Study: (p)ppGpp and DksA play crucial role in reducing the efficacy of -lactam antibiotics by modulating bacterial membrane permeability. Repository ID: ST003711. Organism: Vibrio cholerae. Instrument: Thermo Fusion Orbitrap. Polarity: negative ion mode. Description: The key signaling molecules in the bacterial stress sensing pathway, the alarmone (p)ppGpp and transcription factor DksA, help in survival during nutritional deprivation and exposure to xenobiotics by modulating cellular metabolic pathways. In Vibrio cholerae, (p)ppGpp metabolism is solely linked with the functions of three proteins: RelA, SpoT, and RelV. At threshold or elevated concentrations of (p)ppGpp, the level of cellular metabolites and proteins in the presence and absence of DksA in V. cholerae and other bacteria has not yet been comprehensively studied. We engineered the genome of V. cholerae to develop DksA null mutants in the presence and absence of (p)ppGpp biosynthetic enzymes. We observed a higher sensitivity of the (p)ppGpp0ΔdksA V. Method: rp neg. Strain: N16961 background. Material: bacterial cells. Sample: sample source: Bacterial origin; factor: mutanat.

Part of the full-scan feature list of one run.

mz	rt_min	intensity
689.0235	10.13	1.4e4
247.0009	10.13	1.3e4
300.9920	10.13	1.1e4
665.0228	10.13	1.0e4
522.9820	10.16	1.5e4
253.1447	10.16	1.2e4
255.0263	10.16	1.2e4
624.9912	10.16	9.0e3
799.4863	10.19	3.0e4
307.1376	10.19	1.4e4
268.9857	10.19	1.2e4
774.4632	10.19	1.1e4
206.9887	10.19	8.9e3
695.0140	10.19	8.6e3
801.0168	10.19	8.2e3
450.2629	10.22	3.0e4
702.5085	10.22	2.4e4
704.4877	10.22	1.3e4
828.4879	10.22	1.2e4
852.4895	10.22	1.2e4
675.0074	10.22	1.2e4
249.1533	10.25	1.5e4
701.0039	10.25	8.2e3
285.2069	10.28	1.6e4
323.1067	10.31	2.0e4
307.1586	10.34	2.8e4
266.3010	10.34	1.9e4
264.0026	10.34	1.8e4
265.1943	10.34	9.2e3
70.1168	10.36	1.2e4
271.2277	10.36	9.2e3
427.1108	10.39	6.8e3
680.9977	10.39	5.9e3
433.1279	10.42	3.0e4
382.1307	10.42	2.2e4
355.1117	10.42	1.2e4
91.0141	10.42	8.4e3
289.0082	10.42	7.1e3
394.9944	10.42	6.2e3
595.0215	10.42	5.9e3
